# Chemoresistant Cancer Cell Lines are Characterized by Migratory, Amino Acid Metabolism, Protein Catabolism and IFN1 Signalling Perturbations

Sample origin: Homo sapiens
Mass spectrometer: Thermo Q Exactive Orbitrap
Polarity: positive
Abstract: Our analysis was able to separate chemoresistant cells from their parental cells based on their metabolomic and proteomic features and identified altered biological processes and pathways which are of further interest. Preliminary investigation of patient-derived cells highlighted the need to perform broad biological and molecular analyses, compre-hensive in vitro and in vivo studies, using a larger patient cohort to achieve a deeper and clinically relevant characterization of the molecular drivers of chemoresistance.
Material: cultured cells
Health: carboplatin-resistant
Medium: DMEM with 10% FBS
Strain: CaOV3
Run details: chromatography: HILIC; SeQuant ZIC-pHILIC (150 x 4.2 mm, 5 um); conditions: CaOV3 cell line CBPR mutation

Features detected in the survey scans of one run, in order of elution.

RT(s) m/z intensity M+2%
184 852.5584 2.1e6 -
184 132.8696 9.8e5 -
184 932.6201 9.6e5 -
185 801.5522 5.3e6 21
185 1210.8138 3.3e6 44
185 878.5751 2.8e6 -
185 558.5092 1.5e6 -
185 132.7583 1.2e6 -
185 854.5719 1.1e6 -
185 876.5593 1.0e6 -
185 950.6311 9.1e5 -
186 674.4618 4.2e6 -
186 708.5113 4.1e6 -
186 990.6657 2.7e6 -
186 774.5407 1.7e6 -
186 610.5396 1.6e6 -
187 586.4388 5.4e6 -
187 429.3729 4.9e6 -
187 618.3128 4.5e6 51
187 610.1844 2.6e6 -
187 502.3167 2.5e6 -
187 352.2927 1.9e6 -
187 536.1662 1.8e6 -
187 749.5368 1.7e6 -
187 530.4792 1.3e6 -
187 504.3226 1.2e6 -
187 504.3602 1.2e6 -
187 436.3427 3.0e6 -
187 798.5877 2.9e6 -
187 419.3158 1.6e6 -
187 752.5554 1.5e6 -
187 603.4663 1.5e6 -
187 170.1184 1.3e6 -
187 1048.7734 1.2e6 -
187 460.2948 1.0e6 -
187 548.3864 1.0e6 -
187 612.1834 9.2e5 -
187 566.3030 8.5e5 -
188 839.3385 3.3e6 84
188 418.3525 2.7e6 -
188 748.5315 2.1e6 -
188 402.3374 1.7e6 -
188 930.2708 1.7e6 -
188 87.1750 1.4e6 -
188 725.5298 1.1e6 -
188 612.5548 1.1e6 -
188 604.4702 1.1e6 -
188 392.3145 9.8e5 -
189 647.4586 5.0e6 -
189 420.2593 4.5e6 -
189 87.3996 3.5e6 -
189 1108.9286 2.3e6 -
189 740.6195 2.1e6 -
189 1000.7869 2.1e6 -
189 770.6738 1.9e6 -
189 487.3348 1.4e6 -
189 121.0286 1.2e6 -
189 503.3213 1.0e6 -
190 401.3255 2.9e6 -
190 804.5523 2.4e6 -
190 226.1802 1.6e6 -
190 858.5976 1.6e6 -
190 745.5500 1.5e6 -
190 190.0500 1.4e6 -
190 611.1856 1.2e6 -
190 87.2863 1.2e6 -
190 638.5712 1.1e6 -
190 388.3376 9.2e5 -
191 820.6178 3.2e6 -
191 1080.8997 2.9e6 -
191 87.1759 2.7e6 -
191 816.5873 2.4e6 -
191 751.5482 1.8e6 -
191 778.5344 1.6e6 -
191 830.5672 1.4e6 -
191 928.2718 1.2e6 -
191 86.9518 1.2e6 -
191 419.3562 1.1e6 -
191 244.1906 1.1e6 -
191 340.3481 8.8e5 -
192 586.5400 5.1e6 -
192 1079.9039 1.3e6 -
192 407.2788 1.3e6 -
192 862.6284 1.1e6 -
192 441.3389 1.0e6 -
193 793.5947 4.7e6 -
193 381.2977 3.5e6 -
193 702.5044 3.2e6 -
193 341.3054 2.4e6 -
193 790.5705 2.3e6 -
193 729.5243 2.2e6 -
193 860.6126 1.6e6 -
193 532.3850 1.6e6 -
193 89.8425 1.4e6 -
193 458.3477 1.3e6 -
194 818.6047 5.3e6 -
194 717.5610 3.6e6 -
194 769.5959 3.5e6 -
194 87.5112 2.8e6 -
194 87.2874 1.4e6 -
